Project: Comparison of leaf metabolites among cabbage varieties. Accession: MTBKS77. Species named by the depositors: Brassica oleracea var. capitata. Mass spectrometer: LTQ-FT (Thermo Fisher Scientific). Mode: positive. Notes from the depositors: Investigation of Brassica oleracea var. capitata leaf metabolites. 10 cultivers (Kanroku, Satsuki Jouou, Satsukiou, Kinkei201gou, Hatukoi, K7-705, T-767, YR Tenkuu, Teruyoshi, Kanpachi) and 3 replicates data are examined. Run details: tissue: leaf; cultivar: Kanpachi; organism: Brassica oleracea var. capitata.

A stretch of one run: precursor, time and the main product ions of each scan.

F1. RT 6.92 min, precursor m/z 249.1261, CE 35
    118.1190   100
    173.1794   2
    231.1289   2

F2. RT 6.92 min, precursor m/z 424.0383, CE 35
    182.2027   17
    216.9385   10
    258.8841   8
    262.1169   14
    265.1555   16
    276.8717   23
    291.0766   26
    293.0958   14
    294.9434   97
    300.3094   10
    304.7786   10
    329.0015   16
    343.7838   100
    349.0790   53
    355.9911   5
    367.4228   12
    387.1004   15
    395.0833   18
    401.2610   23
    405.3721   5
    415.3117   41

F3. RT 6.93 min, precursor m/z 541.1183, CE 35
    198.9933   4
    243.0967   3
    274.0328   30
    308.3801   3
    311.1387   9
    316.3927   4
    321.7739   6
    322.3803   10
    339.0751   100
    340.1547   13
    343.7925   53
    372.1870   14
    411.9678   54
    413.2930   4
    423.4275   6
    424.2059   5
    425.0607   5
    460.6730   91
    465.8374   7
    480.3668   3
    523.0510   23
    524.0053   13

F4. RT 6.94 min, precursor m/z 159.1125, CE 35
    103.0990   3
    113.1446   5
    117.1458   3
    127.1064   4
    131.1108   6
    141.0408   100
    142.1395   9

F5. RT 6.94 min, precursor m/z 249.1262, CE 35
    118.1517   100
    173.1323   4

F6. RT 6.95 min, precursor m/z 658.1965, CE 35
    262.2138   8
    379.9584   9
    381.9302   5
    397.9158   12
    409.7263   4
    416.0373   5
    425.2856   3
    431.2150   4
    438.0870   13
    447.7122   4
    448.4067   3
    465.2025   3
    466.3211   11
    467.1016   10
    477.8175   100
    482.4911   5
    495.7654   8
    526.9473   7
    532.6526   3
    625.2498   7
    630.4842   4
    639.9874   9

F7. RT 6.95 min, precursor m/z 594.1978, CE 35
    295.8378   9
    309.2211   11
    318.0070   8
    331.8384   13
    333.1055   46
    333.9437   30
    346.8402   21
    348.7388   12
    349.3878   7
    352.1258   59
    381.2402   100
    382.3934   50
    411.1689   7
    413.7610   37
    417.9761   8
    462.1910   30
    462.9724   9
    465.0689   12
    476.8561   25
    496.0814   9
    549.3709   29
    575.7912   18

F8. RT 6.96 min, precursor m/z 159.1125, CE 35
    99.1239   2
    115.1077   5
    131.1594   7
    141.0812   100
    142.1492   15

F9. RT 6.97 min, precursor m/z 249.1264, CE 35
    115.1011   3
    118.1254   100
    173.1130   7

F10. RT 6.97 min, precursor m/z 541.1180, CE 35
    170.0338   8
    182.1442   13
    209.9963   8
    242.9758   14
    274.2443   4
    299.2129   15
    326.9684   6
    339.0691   100
    339.9921   4
    343.8229   87
    360.7938   6
    371.9095   12
    379.2832   4
    409.9394   5
    412.1614   35
    423.7905   16
    436.4485   3
    441.2700   4
    460.4382   83
    481.3555   5
    523.3052   13
    524.0640   12

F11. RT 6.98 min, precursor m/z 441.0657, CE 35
    179.0490   11
    190.8693   5
    269.2757   3
    292.0175   2
    301.0834   3
    307.0098   32
    312.0468   100
    322.8858   3
    326.0742   3
    333.1225   2
    339.8983   3
    343.1941   4
    343.9102   19
    349.2155   5
    358.9302   3
    365.8848   7
    377.0615   8
    379.1657   3
    381.1472   4
    423.1777   55
    423.9732   22
    432.1485   4

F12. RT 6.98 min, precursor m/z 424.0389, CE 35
    177.1578   5
    186.0187   6
    191.8594   6
    195.0968   6
    234.9927   14
    259.0512   24
    277.0014   95
    289.9647   11
    293.0158   86
    295.0792   100
    295.9109   7
    307.0097   5
    334.1239   5
    334.9995   10
    348.9857   17
    353.3020   9
    355.8442   8
    391.7314   6
    395.8624   6
    405.2224   21
    406.0446   35
    407.1212   29

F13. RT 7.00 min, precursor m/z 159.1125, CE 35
    103.1203   4
    115.0895   5
    117.0484   6
    127.1430   3
    131.0724   8
    141.0721   100
    142.1010   14

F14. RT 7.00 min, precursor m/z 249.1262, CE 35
    114.9513   6
    118.1281   100
    172.9872   16
    231.1672   2

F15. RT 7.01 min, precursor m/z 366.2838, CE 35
    163.1316   2
    173.0067   5
    174.9006   2
    180.1870   4
    183.9908   3
    186.1688   5
    187.2319   3
    203.2107   7
    204.0720   13
    219.0156   8
    237.0345   5
    249.1024   100
    269.1104   5
    273.8487   2
    282.3086   3
    293.0075   2
    301.1180   3
    302.2978   6
    306.0764   4
    331.4091   3
    347.9950   7

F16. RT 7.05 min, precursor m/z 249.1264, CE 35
    101.0958   4
    115.0704   18
    117.0571   6
    118.1228   100
    173.1096   56
    174.9967   3
    231.0524   9
    232.0150   2

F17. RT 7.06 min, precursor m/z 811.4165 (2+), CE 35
    666.0892   20
    666.9895   5
    679.7880   34
    680.4965   45
    681.4300   4
    722.7065   16
    728.2805   5
    736.3324   65
    737.0102   100
    788.1883   28
    788.9976   4
    793.2406   10
    794.1219   5
    801.6852   7
    994.4736   6
    1065.5759   10
    1066.5208   5
    1164.5740   22
    1165.5333   16
    1166.5670   4
    1221.5850   8
    1222.6099   7

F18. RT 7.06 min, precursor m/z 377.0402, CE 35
    308.0095   28
    308.9878   100

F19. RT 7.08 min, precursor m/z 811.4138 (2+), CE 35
    308.1889   4
    666.0993   17
    666.9689   4
    671.4398   4
    679.7999   31
    680.5900   47
    722.7218   16
    723.5847   5
    727.7003   7
    736.3149   64
    737.0047   100
    788.1533   19
    788.9160   7
    793.5573   11
    801.7823   5
    994.4767   4
    1065.5056   11
    1066.4384   7
    1164.5443   19
    1165.5515   17
    1221.6321   8
    1222.5957   7

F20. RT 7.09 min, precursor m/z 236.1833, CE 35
    86.1180   100
    87.1326   63
    166.2245   2

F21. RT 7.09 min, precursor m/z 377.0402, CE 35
    308.1172   39
    309.0080   100

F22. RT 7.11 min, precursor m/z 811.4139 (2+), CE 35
    666.1174   11
    680.0965   43
    680.9214   7
    722.6423   10
    723.5641   2
    727.6944   3
    728.5168   3
    736.7142   100
    780.2613   2
    788.0687   17
    788.9394   2
    793.2280   8
    794.0013   4
    802.1386   5
    994.4387   3
    1065.5265   9
    1066.5186   4
    1164.5029   15
    1165.5371   8
    1166.5564   3
    1221.6733   6
    1222.6552   3

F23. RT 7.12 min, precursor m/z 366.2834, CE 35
    115.1071   5
    173.0909   7
    185.1288   5
    186.1747   4
    204.0044   3
    219.8952   4
    237.1424   18
    249.0557   100
    268.2273   2
    276.2078   2
    292.2520   2
    347.9020   4

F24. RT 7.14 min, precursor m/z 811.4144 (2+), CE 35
    666.1064   12
    667.0078   3
    679.7764   25
    680.5052   31
    722.6744   11
    727.8666   4
    728.5671   3
    736.6396   100
    737.5805   25
    787.8209   10
    788.5448   13
    793.0969   6
    793.9362   9
    801.7889   6
    994.4588   4
    1065.4756   6
    1066.4464   3
    1164.5823   13
    1165.5714   12
    1166.5261   3
    1221.6863   5
    1222.6196   5

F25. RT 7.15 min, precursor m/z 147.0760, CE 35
    130.0778   100

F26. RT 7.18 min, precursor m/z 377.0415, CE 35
    307.9940   29
    308.9607   100

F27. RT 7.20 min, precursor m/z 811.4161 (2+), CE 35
    308.3348   3
    456.4672   3
    666.1498   10
    680.0817   52
    680.9511   9
    722.6771   15
    723.4944   4
    727.7681   4
    736.6180   100
    737.4968   22
    787.8179   10
    788.5421   14
    793.2118   9
    793.9436   5
    801.7409   4
    994.4951   3
    1065.4316   7
    1066.4954   5
    1164.5709   17
    1165.5947   11
    1221.5649   7
    1222.5574   5

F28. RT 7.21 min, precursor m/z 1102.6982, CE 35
    339.2460   6
    357.1279   4
    485.3452   23
    486.2775   22
    487.3102   4
    607.3967   13
    608.3513   9
    632.2051   5
    633.3868   5
    647.3119   24
    648.3098   24
    665.2100   100
    666.2742   86
    891.2644   7
    892.3835   12
    893.3101   7
    971.5077   7
    1043.5737   10
    1044.4589   24
    1074.4873   5
    1083.6066   18
    1084.6298   40

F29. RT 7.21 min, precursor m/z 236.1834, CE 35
    111.0788   11
    155.1938   7
    156.9949   8
    159.1948   10
    166.0856   100
    175.9825   7
    180.1881   40
    190.1319   22
    191.1107   19
    193.1579   8
    200.1952   6
    204.0288   17
    208.0704   8
    218.0683   63
    219.1000   12
    226.1973   12

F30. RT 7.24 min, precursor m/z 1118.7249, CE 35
    339.1378   34
    648.3657   40
    681.2812   38
    698.1649   100
    1007.4207   87

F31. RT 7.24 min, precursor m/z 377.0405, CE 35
    307.9850   30
    309.0971   100

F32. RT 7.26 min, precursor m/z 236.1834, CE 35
    89.0635   5
    147.1144   16
    154.0381   18
    159.0365   25
    166.1997   100
    171.9946   7
    174.1628   17
    176.1764   63
    190.2019   45
    192.1590   15
    194.9373   5
    201.0251   4
    204.0734   11
    206.1716   6
    207.0753   4
    208.1655   4
    218.9062   10

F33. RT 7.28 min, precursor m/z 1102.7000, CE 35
    339.2015   7
    372.1761   3
    485.3091   22
    486.3440   14
    514.2318   4
    599.4081   3
    607.2604   10
    608.2350   3
    647.2874   23
    648.3459   15
    665.2483   100
    666.3140   57
    859.3909   3
    891.3358   6
    892.3611   12
    893.3636   4
    971.4713   5
    988.5107   4
    1043.4723   11
    1044.4327   14
    1083.5171   16
    1084.6528   32

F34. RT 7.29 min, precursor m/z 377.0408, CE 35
    308.0672   43
    308.9661   100

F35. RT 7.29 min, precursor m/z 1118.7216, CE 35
    681.4998   12
    1086.6312   100

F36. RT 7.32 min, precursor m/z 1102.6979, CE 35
    339.1729   8
    485.3423   28
    486.3068   20
    504.3088   4
    607.2620   9
    608.4253   8
    619.3420   5
    632.3514   6
    647.2461   26
    648.1779   25
    665.2636   100
    666.3734   70
    745.5553   6
    892.3633   7
    893.4095   7
    970.3647   4
    971.5336   7
    989.5444   5
    1043.4443   15
    1044.4391   20
    1083.7080   22
    1084.7261   36

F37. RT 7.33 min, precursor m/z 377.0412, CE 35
    307.9710   31
    308.9716   100

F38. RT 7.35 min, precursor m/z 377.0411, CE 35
    307.9672   29
    309.0458   100

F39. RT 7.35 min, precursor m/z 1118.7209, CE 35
    1100.8391   100

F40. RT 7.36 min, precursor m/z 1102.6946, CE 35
    339.1548   5
    485.2773   26
    486.2812   16
    487.3021   5
    504.2449   5
    607.2114   10
    608.3837   4
    632.3048   6
    647.2418   25
    648.2656   26
    665.3341   100
    666.3810   64
    746.3986   4
    891.4520   8
    892.3368   10
    893.3604   6
    970.4937   6
    971.5208   6
    1043.4319   12
    1044.4966   15
    1083.6989   16
    1084.6963   35

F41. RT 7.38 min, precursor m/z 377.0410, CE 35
    308.0316   38
    308.9691   100

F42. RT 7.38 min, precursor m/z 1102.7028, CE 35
    339.3044   7
    485.2627   20
    486.2468   15
    487.2686   5
    607.3497   9
    608.3762   4
    647.2525   24
    648.3025   17
    665.2591   100
    666.3442   49
    874.6147   4
    891.3544   5
    892.3729   9
    893.3800   5
    970.2725   5
    971.4875   4
    988.4030   4
    989.4685   3
    1043.3195   11
    1044.4790   19
    1083.6328   14
    1084.6819   28

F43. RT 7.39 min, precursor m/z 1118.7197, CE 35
    908.9757   100

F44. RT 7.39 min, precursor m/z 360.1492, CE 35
    118.1159   4
    127.0863   3
    162.9634   6
    166.1429   2
    179.9528   2
    198.1664   6
    243.8805   2
    270.0734   3
    276.7750   3
    288.7717   11
    306.8898   11
    314.0793   4
    315.9558   3
    324.1432   11
    324.9488   100
    342.0926   23
    342.9144   39

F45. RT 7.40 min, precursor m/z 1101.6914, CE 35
    339.1324   7
    372.3656   2
    391.2418   2
    485.3090   17
    486.2515   11
    504.2818   5
    514.2068   2
    598.4338   5
    607.3256   10
    632.3646   3
    647.3594   33
    665.2306   100
    712.3302   2
    834.2291   3
    891.4401   10
    892.2728   6
    970.5319   5
    988.4442   4
    1043.4622   19
    1083.6360   29

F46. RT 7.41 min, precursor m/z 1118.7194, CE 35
    680.3262   100

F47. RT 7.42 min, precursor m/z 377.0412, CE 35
    308.0305   38
    309.0438   100

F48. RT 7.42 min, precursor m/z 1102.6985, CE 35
    339.2397   9
    485.2489   24
    486.2487   15
    504.1750   6
    514.2908   4
    607.2748   11
    608.2601   6
    647.2654   25
    648.2639   18
    665.2798   100
    666.3320   53
    745.3323   3
    834.3516   3
    891.4224   6
    892.3993   8
    893.4225   4
    971.5737   4
    989.3385   5
    1043.4602   14
    1044.4988   15
    1083.6165   19
    1084.6184   30

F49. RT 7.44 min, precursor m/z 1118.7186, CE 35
    680.4646   100
    682.4403   100

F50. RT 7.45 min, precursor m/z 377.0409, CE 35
    308.0511   44
    308.9810   100

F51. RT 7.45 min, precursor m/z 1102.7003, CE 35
    339.2212   9
    485.2937   13
    486.3131   18
    487.2009   6
    504.3161   4
    536.1077   4
    607.2977   5
    608.2517   7
    647.3896   24
    648.2789   23
    665.2922   69
    666.2942   100
    746.4415   4
    876.3383   3
    891.5806   4
    892.4692   12
    893.5874   5
    971.3445   9
    989.6075   5
    1043.7766   6
    1044.4404   26
    1084.4475   44

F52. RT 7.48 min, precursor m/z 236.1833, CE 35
    100.9742   4
    159.0831   16
    166.1243   100
    168.0311   3
    176.1787   8
    179.1538   8
    180.1232   23
    190.1129   3
    191.1200   6
    201.0237   6
    219.2482   8

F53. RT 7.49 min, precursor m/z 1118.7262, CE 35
    609.2271   32
    1037.0598   100
    1059.5273   91

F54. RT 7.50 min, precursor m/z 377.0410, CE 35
    307.9845   32
    309.0146   100

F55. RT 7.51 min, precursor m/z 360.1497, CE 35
    144.8483   4
    162.9981   6
    180.0795   5
    198.2371   5
    243.9920   2
    258.8181   9
    270.0234   3
    288.3038   4
    289.0168   6
    298.1262   2
    306.7805   10
    313.8334   4
    316.1040   2
    324.1189   19
    324.9488   100
    329.3114   2
    342.0134   25
    342.8377   74

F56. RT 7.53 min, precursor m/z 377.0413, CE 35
    308.0020   32
    308.9669   100

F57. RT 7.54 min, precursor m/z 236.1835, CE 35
    86.1063   100

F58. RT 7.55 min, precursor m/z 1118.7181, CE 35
    681.4026   100

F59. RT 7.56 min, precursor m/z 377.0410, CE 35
    308.1130   37
    309.0249   100

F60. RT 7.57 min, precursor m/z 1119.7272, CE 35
    663.3578   16
    780.4664   100
    1022.5894   50

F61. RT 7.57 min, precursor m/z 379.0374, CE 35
    309.9998   31
    310.9869   100

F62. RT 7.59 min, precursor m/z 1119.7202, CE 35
    722.3890   100
    806.0157   29
    946.6204   21

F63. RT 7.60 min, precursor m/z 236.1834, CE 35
    150.1530   3
    159.1524   20
    166.1341   100
    179.0399   10
    180.1258   15
    192.1077   6
    201.0107   9
    208.1619   13
    218.0696   30
    219.2171   23
